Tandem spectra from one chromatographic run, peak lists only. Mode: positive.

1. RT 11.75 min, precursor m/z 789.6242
mass;rel. int.
101.069;16
150.093;9
160.981;11
196.011;13
229.195;11
266.184;10
289.227;11
298.141;11
447.355;8
467.438;13
506.283;10
517.339;11
634.395;8
679.031;9
705.529;8
725.374;10
725.455;16
744.774;11
764.533;10
786.536;10
787.504;9
789.621;100

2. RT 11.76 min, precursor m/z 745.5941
mass;rel. int.
105.074;5
133.930;5
142.949;4
195.004;6
237.969;4
305.268;5
310.286;4
401.208;4
404.961;4
411.237;3
453.216;3
556.413;4
579.540;4
593.362;4
621.427;4
675.546;4
700.016;4
725.506;5
728.524;4
739.492;3
741.506;4
745.598;100

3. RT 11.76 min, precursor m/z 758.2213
mass;rel. int.
147.070;25
167.049;21
211.100;17
221.056;18
221.081;25
225.040;28
239.091;28
281.052;100
299.059;72
300.066;21
326.966;19
355.067;40
359.011;23
429.091;45
475.008;24
503.118;16
617.457;19
713.460;48
714.446;20
714.500;33
715.466;24
756.500;20

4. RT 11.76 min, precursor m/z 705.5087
mass;rel. int.
155.091;10
194.976;9
195.001;100
257.129;9
272.971;10
298.267;9
313.005;10
335.214;10
401.208;13
438.203;15
453.222;36
454.229;14
509.472;16
555.187;9
565.343;9
579.363;28
580.374;15
581.359;9
641.452;10
702.500;9
703.473;13
705.501;49

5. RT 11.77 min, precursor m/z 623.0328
mass;rel. int.
149.130;16
164.961;19
178.975;17
270.000;16
288.940;17
311.950;15
312.094;20
353.933;14
365.998;14
393.964;25
413.983;17
415.966;19
434.984;14
455.988;33
475.990;47
477.911;43
477.991;31
478.999;18
539.955;31
540.017;72
540.982;14
623.036;100

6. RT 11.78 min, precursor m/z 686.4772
mass;rel. int.
120.969;27
146.008;10
163.990;13
164.014;23
179.178;12
348.192;9
419.227;10
446.331;9
447.277;10
523.472;23
524.459;11
545.453;15
546.454;13
547.465;9
549.301;9
608.894;8
619.522;100
620.524;22
621.557;10
628.743;11
643.446;10
644.418;23

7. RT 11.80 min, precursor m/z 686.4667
mass;rel. int.
120.964;15
157.125;13
164.013;53
167.998;13
194.999;31
239.227;18
240.105;14
333.076;14
419.219;14
523.469;51
524.472;22
545.435;29
545.471;25
546.445;19
616.985;14
619.522;100
620.528;49
628.740;26
643.429;37
661.469;13
684.647;14
686.468;22

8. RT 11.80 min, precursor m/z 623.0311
mass;rel. int.
115.966;18
201.002;19
230.936;17
289.961;50
331.963;17
350.965;19
369.716;20
380.178;17
393.921;32
393.994;19
395.915;17
413.987;26
415.916;17
415.978;21
455.972;25
456.003;18
477.918;25
539.957;28
540.017;100
540.105;20
542.024;17
558.026;38

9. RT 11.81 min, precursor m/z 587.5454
mass;rel. int.
132.990;63
167.990;97
209.139;99
253.194;100
269.995;79
299.236;68
328.305;64
455.205;36
483.252;62
517.234;64
522.255;43
554.317;46
572.193;82
584.271;70
584.499;37
584.567;44
585.540;92
585.963;62

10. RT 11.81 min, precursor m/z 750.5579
mass;rel. int.
192.078;18
198.972;15
241.145;15
294.168;21
327.083;17
383.148;15
389.274;21
453.204;100
511.410;15
565.353;32
577.323;15
579.283;13
579.355;46
580.377;20
703.478;24
705.502;68
706.456;22
706.507;40
707.528;25
713.511;22
746.507;16
747.623;16

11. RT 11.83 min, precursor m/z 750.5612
mass;rel. int.
198.964;10
225.013;11
311.261;9
327.096;28
378.195;9
439.222;13
453.221;26
453.419;11
579.344;40
579.708;10
580.121;10
580.342;14
580.394;13
589.090;13
611.905;11
680.456;9
705.501;100
706.493;50
706.551;14
709.392;10
713.477;12
746.461;12

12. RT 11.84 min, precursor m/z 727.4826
mass;rel. int.
164.011;1
195.002;1
198.972;1
207.017;1
299.277;1
452.362;1
642.381;1
675.964;1
685.437;1
724.837;1
725.172;4
725.477;4
725.825;1
727.481;100

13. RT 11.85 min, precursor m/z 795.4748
mass;rel. int.
128.926;11
131.105;14
149.047;19
195.003;46
198.975;12
273.264;16
311.306;12
329.229;19
423.306;11
444.991;11
603.550;26
632.478;11
681.350;11
725.436;13
727.481;100
728.482;35
729.482;26
729.536;11
753.324;14
759.576;11
793.464;19
793.517;21

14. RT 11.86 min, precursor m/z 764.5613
mass;rel. int.
327.067;20
453.192;27
453.236;50
454.182;14
491.168;12
579.326;26
579.374;32
579.423;24
581.379;13
705.478;40
705.510;36
705.588;21
706.469;18
706.539;31
706.740;12
707.517;14
725.559;17
727.465;100
728.447;21
744.875;14
745.153;13
762.558;13

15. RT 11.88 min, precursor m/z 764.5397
mass;rel. int.
112.114;10
164.004;7
184.074;9
327.089;8
453.212;14
453.247;13
454.238;9
467.189;8
579.318;13
579.357;12
580.368;12
580.404;10
658.184;7
703.026;8
705.483;35
706.483;9
706.530;12
707.484;11
725.425;9
726.443;8
727.481;100
728.488;13

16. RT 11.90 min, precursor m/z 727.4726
mass;rel. int.
195.002;2
198.977;1
315.123;1
327.060;1
342.069;1
353.251;1
380.266;1
641.364;1
642.394;1
656.397;1
681.202;1
681.463;1
700.063;1
724.808;1
725.053;1
725.143;1
725.468;2
725.546;2
725.634;1
725.784;1
725.932;1
727.479;100

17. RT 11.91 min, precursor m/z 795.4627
mass;rel. int.
195.004;66
281.114;13
288.075;23
295.224;12
367.181;13
427.287;15
507.395;15
515.317;12
528.236;13
575.499;15
603.537;17
670.970;22
726.444;20
727.490;97
728.478;100
729.504;15
734.506;18
792.466;14
792.995;13
793.450;25
793.519;20
793.650;19

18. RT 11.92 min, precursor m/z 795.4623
mass;rel. int.
119.085;19
185.957;15
195.009;46
241.160;17
305.113;16
455.164;13
603.521;15
605.310;13
619.384;15
633.391;14
642.992;17
661.461;19
725.469;13
727.480;100
728.498;45
729.454;19
729.518;15
733.888;18
745.225;15
768.493;14
792.035;16
793.449;15

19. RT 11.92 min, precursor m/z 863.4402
mass;rel. int.
156.145;11
159.094;7
197.144;8
210.127;10
294.203;6
300.058;6
337.929;8
421.226;6
599.424;8
697.336;9
727.381;8
727.481;100
728.453;22
728.507;31
729.438;10
729.490;8
729.524;8
730.465;7
749.598;8
756.389;8
860.617;7
860.845;7

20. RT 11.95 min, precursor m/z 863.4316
mass;rel. int.
115.107;10
271.010;11
346.019;9
594.041;8
667.458;7
725.466;12
727.409;28
727.485;100
727.912;9
728.374;7
728.505;48
728.632;14
759.564;11
763.482;9
765.498;11
841.948;8
842.308;15
842.872;11
844.436;8
860.493;13
860.882;11
861.778;14

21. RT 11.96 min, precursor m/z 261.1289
mass;rel. int.
122.069;13
133.098;7
133.970;10
164.133;11
173.015;10
204.857;17
215.876;10
217.879;9
220.875;9
232.110;4
258.110;8
261.130;100

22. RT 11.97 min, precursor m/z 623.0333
mass;rel. int.
146.003;16
197.193;15
247.911;13
289.945;29
308.922;14
331.964;27
393.938;18
393.967;16
413.984;27
415.950;14
456.996;15
475.985;33
478.000;42
478.046;21
539.998;77
540.078;38
540.989;14
558.025;21
558.048;22
559.006;15
621.411;13
623.041;100

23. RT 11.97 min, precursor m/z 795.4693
mass;rel. int.
97.109;21
195.007;40
207.138;11
274.001;12
279.073;13
399.279;12
427.174;15
436.266;11
498.395;11
515.206;14
603.473;18
619.390;14
633.460;16
648.538;11
650.268;11
705.497;11
727.314;12
727.469;100
727.575;23
728.477;79
793.209;14
793.549;18

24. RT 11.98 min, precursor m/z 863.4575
mass;rel. int.
155.111;14
186.083;8
203.183;13
217.101;15
511.203;9
513.979;10
563.518;13
587.343;11
725.477;13
727.400;21
727.492;100
728.463;59
728.534;18
728.907;9
729.410;13
729.478;21
777.817;9
798.725;19
842.595;15
860.185;15
860.534;11
861.549;10

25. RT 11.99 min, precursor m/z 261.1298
mass;rel. int.
172.095;7
184.117;3
192.899;4
193.863;8
202.860;9
203.126;10
218.174;7
221.890;7
228.883;5
261.128;100

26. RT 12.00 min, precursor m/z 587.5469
mass;rel. int.
228.159;51
228.186;41
243.220;42
337.040;70
421.373;33
444.999;16
503.458;36
571.511;20
583.370;19
584.510;100
584.570;26
585.336;30
585.436;26
585.522;29
587.555;27

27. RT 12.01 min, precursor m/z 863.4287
mass;rel. int.
97.068;12
156.178;13
157.085;11
231.113;8
309.121;15
622.436;8
684.971;9
706.271;11
725.433;11
727.244;10
727.485;100
727.597;16
728.488;62
729.359;8
729.486;10
729.544;8
789.632;7
841.590;15
860.249;9
860.469;12
860.512;8
860.621;9

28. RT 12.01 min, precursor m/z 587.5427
mass;rel. int.
131.951;14
228.171;13
271.232;20
310.068;12
312.321;13
332.320;9
352.955;10
378.337;10
449.284;9
545.018;10
549.433;12
558.019;6
583.052;8
584.556;13
585.330;14
585.505;17
585.553;11
585.619;10
587.544;100

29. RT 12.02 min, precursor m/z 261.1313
mass;rel. int.
109.079;63
133.979;95
134.101;63
154.041;100
184.110;41
189.074;47
201.135;56
204.134;76
230.881;59

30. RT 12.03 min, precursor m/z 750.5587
mass;rel. int.
167.983;11
198.959;11
198.976;20
227.020;8
239.084;8
291.199;9
391.132;9
453.206;45
455.267;10
522.231;8
566.325;8
579.364;72
580.365;22
580.399;18
619.526;8
661.827;12
705.383;10
705.479;100
706.475;31
706.521;42
707.564;12
750.556;11

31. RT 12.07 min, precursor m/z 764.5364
mass;rel. int.
123.118;5
207.176;4
327.067;13
409.756;5
453.216;35
454.218;8
579.304;7
579.360;52
580.362;24
705.498;100
706.505;41
707.512;16
727.483;73
728.461;11

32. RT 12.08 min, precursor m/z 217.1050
mass;rel. int.
121.074;11
142.073;7
145.085;7
160.087;5
170.088;11
175.102;7
185.074;7
199.126;6
202.131;8
217.105;100

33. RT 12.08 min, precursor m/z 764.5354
mass;rel. int.
327.086;5
453.222;19
454.223;7
579.358;26
580.363;16
705.494;100
706.503;41
707.498;9
727.482;54

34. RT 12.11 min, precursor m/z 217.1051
mass;rel. int.
148.117;12
162.097;3
169.957;5
172.100;8
174.129;5
186.110;4
202.144;6
215.254;6
217.106;100

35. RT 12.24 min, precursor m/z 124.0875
mass;rel. int.
107.045;11
107.065;20
108.069;9
109.076;13
122.100;39
124.090;100

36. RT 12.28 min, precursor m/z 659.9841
mass;rel. int.
119.035;13
123.118;24
136.062;9
140.995;10
146.000;8
198.858;8
211.202;10
226.975;8
229.147;14
239.244;9
241.240;8
250.881;8
252.873;9
257.216;9
268.221;8
407.995;9
462.691;9
482.012;8
520.460;7
523.470;100
563.521;8
575.208;8

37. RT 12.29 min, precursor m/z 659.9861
mass;rel. int.
95.085;18
110.099;15
123.116;20
136.062;29
151.149;15
226.961;14
242.850;13
253.257;13
271.243;13
284.270;17
285.107;13
292.263;13
311.178;14
327.287;26
378.050;15
391.298;14
434.719;13
438.152;18
445.925;13
521.434;24
523.471;100
551.498;14

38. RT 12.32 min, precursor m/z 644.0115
mass;rel. int.
135.114;15
158.964;13
159.990;19
185.129;19
220.933;13
223.002;16
307.853;12
336.090;15
351.299;9
353.287;13
359.179;15
365.302;10
442.978;13
450.415;14
468.405;10
487.227;20
498.958;10
525.293;11
580.985;8
587.894;15
627.371;8
644.011;100

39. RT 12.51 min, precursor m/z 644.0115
mass;rel. int.
236.878;8
246.856;7
248.896;7
282.897;7
284.158;7
302.824;6
336.776;9
391.020;7
414.215;10
432.913;8
439.162;8
469.678;9
479.724;7
504.838;7
538.771;9
549.083;7
557.943;7
558.028;12
595.973;7
600.328;7
622.043;9
644.008;100

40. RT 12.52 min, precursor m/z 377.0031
mass;rel. int.
115.958;100
133.973;43
183.984;14
184.885;19
192.907;20
208.231;14
210.922;19
215.820;25
218.869;13
245.928;14
252.871;16
277.084;13
292.823;13
298.977;17
306.814;18
309.892;18
313.218;16
321.134;13
333.176;15
335.165;18
337.172;17
352.802;13

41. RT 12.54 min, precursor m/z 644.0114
mass;rel. int.
125.991;14
133.971;12
232.926;12
234.237;11
249.905;8
250.942;18
332.941;12
371.958;9
379.867;11
389.046;13
413.970;11
452.722;11
458.760;10
462.203;9
470.856;10
485.735;11
509.279;12
601.723;9
602.030;17
620.980;9
641.987;13
644.009;100

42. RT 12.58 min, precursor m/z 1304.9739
mass;rel. int.
230.890;7
246.865;5
296.869;5
354.825;5
452.929;4
683.973;7
685.949;18
701.957;100
702.960;14
703.959;32
705.994;7
711.956;26
713.915;9
713.962;19
714.963;7
719.971;5
721.954;6
724.965;5
739.979;9
1025.691;5
1153.431;4
1304.983;27

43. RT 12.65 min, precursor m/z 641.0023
mass;rel. int.
144.971;47
232.938;51
236.862;36
257.796;45
314.903;49
319.794;53
388.872;55
406.718;53
418.709;43
438.805;37
443.788;35
447.157;34
454.178;36
507.342;100
524.796;54
527.724;37
541.400;43
578.955;57
582.038;50
602.010;82
602.101;43
623.031;43

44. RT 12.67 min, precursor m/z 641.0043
mass;rel. int.
178.888;28
310.845;13
312.839;34
369.750;26
376.983;42
410.979;17
416.831;27
435.114;21
445.736;31
476.002;28
490.070;30
513.836;30
530.149;34
562.012;15
567.388;31
582.020;22
602.033;100
603.025;26
622.024;16
623.037;21

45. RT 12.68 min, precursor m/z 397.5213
mass;rel. int.
113.966;6
115.927;4
115.961;100
116.959;5
133.971;27
149.986;8
158.964;5
204.895;5
228.868;4
274.980;5
277.967;5
297.963;6
308.976;10
311.945;5
318.980;7
328.992;5
339.977;4
351.983;4
353.964;10
373.960;8
375.957;5
395.971;6

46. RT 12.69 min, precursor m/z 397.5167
mass;rel. int.
111.951;7
113.963;11
115.959;100
125.990;15
131.973;10
133.972;39
177.976;8
274.800;6
277.971;20
298.980;18
307.977;10
308.971;10
313.939;8
316.988;7
318.983;13
326.991;13
328.984;7
331.955;10
336.997;9
347.986;7
348.994;7
373.958;6

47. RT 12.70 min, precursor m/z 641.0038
mass;rel. int.
283.987;30
305.032;46
316.906;29
350.825;37
357.836;53
428.993;36
441.759;27
468.731;42
483.404;36
488.677;40
497.782;34
498.231;35
502.748;34
514.190;35
518.021;36
539.715;45
558.008;48
582.016;38
602.028;100
602.856;29
603.023;89
640.998;97

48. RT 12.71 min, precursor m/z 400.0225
mass;rel. int.
115.960;100
116.967;6
117.960;11
128.964;9
133.970;37
149.989;8
151.981;7
229.928;8
247.935;7
287.962;7
295.982;12
298.972;11
306.977;10
307.985;9
308.982;9
316.990;11
319.974;13
327.988;7
328.988;13
329.983;7
338.978;7
395.965;8

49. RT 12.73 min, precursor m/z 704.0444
mass;rel. int.
186.904;12
296.107;9
331.953;10
332.819;9
378.260;9
389.128;11
404.357;13
416.001;8
419.819;8
450.722;13
540.008;20
542.572;14
550.622;11
581.667;13
602.029;32
622.036;20
623.022;11
643.943;15
644.008;100
645.006;15
646.006;16
665.953;8

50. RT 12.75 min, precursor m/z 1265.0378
mass;rel. int.
317.068;6
447.953;5
550.943;8
607.730;5
610.830;8
621.995;5
644.016;100
645.002;22
661.578;8
672.586;5
705.619;5
709.937;9
721.953;6
736.800;8
841.724;5
846.707;9
850.487;8
860.052;8
860.625;6
1006.380;6
1092.667;10
1107.717;5

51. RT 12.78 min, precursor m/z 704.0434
mass;rel. int.
149.943;8
266.137;12
287.756;11
318.862;10
368.002;11
397.911;13
414.176;12
420.013;10
439.746;9
459.922;9
494.679;9
524.569;11
582.019;10
602.057;30
604.214;17
622.006;9
622.035;9
638.323;15
641.505;14
644.014;100
644.996;15
659.081;14

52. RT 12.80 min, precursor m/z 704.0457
mass;rel. int.
240.085;10
248.011;12
278.069;13
325.971;11
344.941;10
364.796;13
370.810;10
395.742;12
414.724;8
478.973;9
490.749;13
506.719;8
602.016;17
615.578;9
644.009;100
645.013;15
646.014;10
666.034;9
677.989;9
684.584;13
685.996;16
693.916;12

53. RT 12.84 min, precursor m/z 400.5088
mass;rel. int.
113.964;13
115.960;100
117.960;10
133.972;38
142.958;7
172.973;7
224.055;6
248.893;6
277.969;6
287.975;13
307.980;11
316.984;14
317.999;7
327.979;12
328.983;15
329.979;7
346.997;8
356.986;7
373.964;7
375.963;6
393.983;8
394.983;9

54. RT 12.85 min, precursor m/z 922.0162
mass;rel. int.
250.935;13
258.894;15
298.979;11
301.142;34
302.144;26
302.198;11
319.081;8
382.833;9
473.336;14
487.905;10
562.030;18
597.678;15
622.033;29
644.012;18
697.973;12
706.564;8
711.951;9
731.927;10
766.522;10
767.844;10
789.979;10
922.010;100

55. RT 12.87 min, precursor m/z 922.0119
mass;rel. int.
252.846;7
301.139;43
318.793;10
450.750;13
519.715;7
536.697;8
553.776;13
554.726;9
622.033;10
622.079;9
624.589;9
713.986;11
721.977;14
757.711;11
767.989;8
786.485;7
789.986;9
791.988;9
808.919;8
826.954;11
861.850;8
922.003;100

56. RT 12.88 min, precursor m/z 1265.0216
mass;rel. int.
216.087;5
221.000;6
308.844;6
413.269;5
455.836;5
467.818;7
476.840;5
544.776;5
567.637;5
622.021;12
626.340;8
643.910;5
644.007;100
645.014;18
660.600;5
668.039;5
713.956;7
836.901;5
848.491;6
947.947;6
1013.601;4
1139.490;7

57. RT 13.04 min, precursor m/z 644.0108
mass;rel. int.
176.982;16
272.999;10
274.929;7
290.926;7
309.950;10
324.888;8
347.995;10
394.912;7
418.850;10
434.274;10
449.076;12
455.977;8
501.719;10
582.029;10
598.957;7
599.963;9
602.015;42
604.031;6
620.047;9
622.041;15
639.970;10
644.011;100

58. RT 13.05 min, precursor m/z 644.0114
mass;rel. int.
110.985;15
248.903;5
292.902;6
330.807;8
338.835;6
355.188;6
400.299;10
443.936;7
456.010;7
476.981;5
478.834;5
483.874;6
499.731;9
506.981;6
514.933;8
522.290;8
577.975;6
602.014;61
603.020;6
622.043;6
639.974;12
644.012;100

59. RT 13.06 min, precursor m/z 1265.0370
mass;rel. int.
388.896;10
476.701;4
617.641;9
622.059;7
643.878;4
644.015;100
645.007;8
646.006;5
647.092;15
698.993;8
747.935;8
783.069;6
831.738;11
918.851;15
1089.873;4
1099.061;4
1132.734;5
1174.857;7
1190.614;5
1203.885;12
1220.534;13

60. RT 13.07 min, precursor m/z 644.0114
mass;rel. int.
125.990;8
147.078;8
175.034;13
287.944;7
303.006;9
303.050;5
352.950;10
395.816;5
414.014;10
435.992;8
527.752;7
540.008;8
564.988;9
565.882;7
582.028;16
582.107;6
582.988;8
583.018;7
601.977;6
602.020;32
620.976;9
644.009;100

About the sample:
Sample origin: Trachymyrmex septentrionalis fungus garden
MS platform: maXis
Preparation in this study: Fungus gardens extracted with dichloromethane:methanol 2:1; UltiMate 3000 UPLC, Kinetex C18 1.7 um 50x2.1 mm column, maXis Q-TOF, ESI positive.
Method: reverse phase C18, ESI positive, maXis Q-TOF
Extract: dichloromethane-methanol 2:1
Material: fungus garden
Latitude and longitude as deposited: 33.01 N, 81.90 W
Project: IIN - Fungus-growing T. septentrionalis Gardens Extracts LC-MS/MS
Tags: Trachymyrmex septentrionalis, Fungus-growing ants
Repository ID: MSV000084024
